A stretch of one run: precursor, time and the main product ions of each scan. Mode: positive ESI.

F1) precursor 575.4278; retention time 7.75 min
|ProductMz|Height|
|---|---|
|351.1684|1|
|463.2977|10|
|464.2998|3|
|465.3131|2|
|572.5109|1|
|573.5044|1|
|575.4275|100|

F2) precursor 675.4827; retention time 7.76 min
|ProductMz|Height|
|---|---|
|105.0399|5|
|122.0681|3|
|147.0554|2|
|165.0697|3|
|175.0524|1|
|193.0657|10|
|203.0508|1|
|211.0754|4|
|221.0641|5|
|222.0660|2|
|226.9304|1|
|239.0743|24|
|240.0775|3|
|305.1962|1|
|311.1346|1|
|333.1931|1|
|347.2073|1|
|351.2062|2|
|391.2039|2|
|502.3190|1|
|503.3328|5|
|504.3288|1|
|515.2607|2|
|563.3557|5|
|564.3549|1|
|591.4516|1|
|607.3968|1|
|615.4573|17|
|616.4639|7|
|617.4669|5|
|618.4823|1|
|672.4995|2|
|672.6035|1|
|673.5026|2|
|673.5606|2|
|675.4826|100|

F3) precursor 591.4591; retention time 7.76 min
|ProductMz|Height|
|---|---|
|90.9439|2|
|283.2531|2|
|463.2964|2|
|477.3131|6|
|479.3285|2|
|520.2619|3|
|521.2615|2|
|588.4501|2|
|588.5515|17|
|589.3133|2|
|589.4432|78|
|589.5483|5|
|591.4588|100|

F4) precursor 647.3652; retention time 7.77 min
|ProductMz|Height|
|---|---|
|90.9444|1|
|123.0154|1|
|147.0893|1|
|158.9420|1|
|172.9532|1|
|175.0101|1|
|184.8659|2|
|314.9911|1|
|347.1658|3|
|441.2900|2|
|442.2947|2|
|464.3022|1|
|465.3066|1|
|519.2607|1|
|575.4247|2|
|576.4313|21|
|577.4380|18|
|578.4433|8|
|579.4553|2|
|589.4311|1|
|608.4307|1|
|644.5260|1|
|645.3542|1|
|645.4171|1|
|645.5031|2|
|645.5394|2|
|647.3638|100|

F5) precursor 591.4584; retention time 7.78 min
|ProductMz|Height|
|---|---|
|90.9457|2|
|123.0137|2|
|158.9413|3|
|310.2971|2|
|463.2972|3|
|477.3170|5|
|479.3294|5|
|588.4789|3|
|588.5512|27|
|589.4429|99|
|589.5538|8|
|591.4583|100|

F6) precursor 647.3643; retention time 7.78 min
|ProductMz|Height|
|---|---|
|90.9442|2|
|133.0737|1|
|158.9449|1|
|189.1410|1|
|219.0863|1|
|226.9358|1|
|291.1057|2|
|347.1691|3|
|349.1233|1|
|441.2855|3|
|442.2913|1|
|519.2607|1|
|575.4288|4|
|576.4280|19|
|577.4406|19|
|578.4434|5|
|579.4472|3|
|589.4474|1|
|608.4208|3|
|609.4280|1|
|645.3430|2|
|645.4466|1|
|645.4893|3|
|645.5375|2|
|645.6274|1|
|647.3640|100|

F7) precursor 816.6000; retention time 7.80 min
|ProductMz|Height|
|---|---|
|158.9397|1|
|200.9332|1|
|226.9307|2|
|240.9424|2|
|309.1215|2|
|575.4260|2|
|576.4311|2|
|685.4368|2|
|704.4749|5|
|813.6473|2|
|816.6018|100|

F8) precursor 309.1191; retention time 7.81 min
|ProductMz|Height|
|---|---|
|123.0135|5|
|172.9557|7|
|177.0280|6|
|193.0667|5|
|249.0941|11|
|253.1267|8|
|307.1412|6|
|309.1193|100|

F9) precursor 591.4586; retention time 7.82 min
|ProductMz|Height|
|---|---|
|463.2959|3|
|477.3123|6|
|479.3270|4|
|588.5479|16|
|589.3328|2|
|589.4425|100|
|589.5563|3|
|591.4575|65|

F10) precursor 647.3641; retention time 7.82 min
|ProductMz|Height|
|---|---|
|90.9447|12|
|104.9621|5|
|158.9390|7|
|172.9565|5|
|175.0095|4|
|176.9894|5|
|184.8700|7|
|200.9333|5|
|209.0604|5|
|226.9314|12|
|240.9502|8|
|247.0379|4|
|291.1007|6|
|347.1694|20|
|393.2481|4|
|441.2847|14|
|575.4316|10|
|576.4297|44|
|577.4387|39|
|578.4446|10|
|585.5173|4|
|589.4374|7|
|608.4185|36|
|609.4213|13|
|644.4874|5|
|644.5480|5|
|645.5060|17|
|645.5822|7|
|647.3669|100|

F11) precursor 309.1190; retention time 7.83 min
|ProductMz|Height|
|---|---|
|90.9442|10|
|104.9625|10|
|175.0122|5|
|251.1057|5|
|307.1389|6|
|309.1172|100|

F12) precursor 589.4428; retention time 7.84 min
|ProductMz|Height|
|---|---|
|158.9425|2|
|184.8673|1|
|463.2957|4|
|477.3170|6|
|478.3202|1|
|479.3275|3|
|519.2603|11|
|520.2580|2|
|527.4395|1|
|586.4500|2|
|586.5298|1|
|587.4602|4|
|587.5480|52|
|589.4418|100|

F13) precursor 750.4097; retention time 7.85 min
|ProductMz|Height|
|---|---|
|88.0796|2|
|685.4325|2|
|693.3577|3|
|709.3839|100|
|710.3870|45|
|711.3820|47|
|712.3850|18|
|713.3900|4|

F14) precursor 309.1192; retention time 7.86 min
|ProductMz|Height|
|---|---|
|175.0095|6|
|193.0627|8|
|251.1083|8|
|253.1263|6|
|307.1425|8|
|309.1185|100|

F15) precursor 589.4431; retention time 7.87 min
|ProductMz|Height|
|---|---|
|132.9625|1|
|158.9392|2|
|172.9563|2|
|193.0653|1|
|226.9306|1|
|287.1115|1|
|463.2990|3|
|464.2960|2|
|474.3077|1|
|477.3098|7|
|478.3114|2|
|479.3333|3|
|519.2584|11|
|520.2593|4|
|586.4462|4|
|586.5274|2|
|587.3558|2|
|587.4272|2|
|587.4615|6|
|587.5472|49|
|589.4434|100|

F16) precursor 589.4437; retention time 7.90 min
|ProductMz|Height|
|---|---|
|183.0444|1|
|335.1380|1|
|463.2974|3|
|474.3156|2|
|477.3157|5|
|478.3109|3|
|479.3341|2|
|519.2614|10|
|520.2617|2|
|521.2709|2|
|586.4542|3|
|587.4206|4|
|587.4706|5|
|587.5469|60|
|589.4430|100|

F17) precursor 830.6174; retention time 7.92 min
|ProductMz|Height|
|---|---|
|226.9336|1|
|718.4926|2|
|719.4968|1|
|720.4928|1|
|827.5605|1|
|828.5837|1|
|828.6236|1|
|830.6153|100|

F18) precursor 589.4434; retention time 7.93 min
|ProductMz|Height|
|---|---|
|418.2485|3|
|463.3005|5|
|465.3057|2|
|477.3144|9|
|478.3201|3|
|479.3360|3|
|519.2589|17|
|520.2622|4|
|586.4526|12|
|587.4632|9|
|587.5474|95|
|589.4417|100|

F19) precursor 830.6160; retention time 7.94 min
|ProductMz|Height|
|---|---|
|158.9410|1|
|226.9354|1|
|278.1642|1|
|718.4893|4|
|719.4902|1|
|827.5619|1|
|830.6162|100|

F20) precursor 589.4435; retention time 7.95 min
|ProductMz|Height|
|---|---|
|148.9586|2|
|195.0814|2|
|223.0777|2|
|343.2168|2|
|463.2971|5|
|474.3050|2|
|477.3113|4|
|519.2592|28|
|520.2587|9|
|529.4129|3|
|586.4477|15|
|587.3217|3|
|587.4631|15|
|587.5475|100|
|589.4427|96|

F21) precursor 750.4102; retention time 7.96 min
|ProductMz|Height|
|---|---|
|88.0804|6|
|226.9325|2|
|693.3524|3|
|694.3469|3|
|695.3557|2|
|709.3833|100|
|710.3859|42|
|711.3824|56|
|712.3856|20|
|713.3845|5|

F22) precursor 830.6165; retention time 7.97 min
|ProductMz|Height|
|---|---|
|226.9319|1|
|240.9509|1|
|278.1597|1|
|718.4893|3|
|719.4885|1|
|827.5616|1|
|828.5852|1|
|830.6168|100|

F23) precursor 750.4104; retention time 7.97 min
|ProductMz|Height|
|---|---|
|88.0797|3|
|226.9363|3|
|693.3527|3|
|709.3824|100|
|710.3875|50|
|711.3832|57|
|712.3840|20|
|713.3873|5|

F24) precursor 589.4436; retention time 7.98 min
|ProductMz|Height|
|---|---|
|90.9460|3|
|132.9613|2|
|172.9585|3|
|197.0608|3|
|463.2957|4|
|477.3223|6|
|519.2568|20|
|520.2601|8|
|585.4520|3|
|586.4533|19|
|587.4142|3|
|587.4559|7|
|587.5490|100|
|589.4423|53|

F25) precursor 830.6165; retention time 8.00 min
|ProductMz|Height|
|---|---|
|226.9337|1|
|240.9507|1|
|391.2757|1|
|718.4905|3|
|719.4951|1|
|830.6159|100|

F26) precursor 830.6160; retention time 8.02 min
|ProductMz|Height|
|---|---|
|226.9320|1|
|718.4885|3|
|719.4910|2|
|830.6150|100|

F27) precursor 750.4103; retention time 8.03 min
|ProductMz|Height|
|---|---|
|88.0791|4|
|694.3555|2|
|709.3823|100|
|710.3849|47|
|711.3826|47|
|712.3845|24|
|713.3858|3|

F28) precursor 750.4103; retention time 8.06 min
|ProductMz|Height|
|---|---|
|226.9336|2|
|694.3463|2|
|709.3828|100|
|710.3848|48|
|711.3812|57|
|712.3865|19|
|713.3888|4|
|750.4122|2|

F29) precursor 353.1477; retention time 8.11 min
|ProductMz|Height|
|---|---|
|90.9466|4|
|123.0122|4|
|167.0459|4|
|223.0764|4|
|237.0909|4|
|265.1206|4|
|293.1240|11|
|295.1373|4|
|351.1665|7|
|351.2020|8|
|353.1468|100|

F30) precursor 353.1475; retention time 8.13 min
|ProductMz|Height|
|---|---|
|90.9445|7|
|123.0130|6|
|132.9595|4|
|179.0811|3|
|203.0822|3|
|209.0631|5|
|217.0637|3|
|223.0773|4|
|235.0684|3|
|293.1229|10|
|351.1360|4|
|351.1664|11|
|351.2102|5|
|353.1479|100|

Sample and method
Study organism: Skin microbe isolates
Acquired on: impact HD
Sample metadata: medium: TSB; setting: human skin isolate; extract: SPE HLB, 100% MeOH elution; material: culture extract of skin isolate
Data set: Human Skin Microbiome Isolates
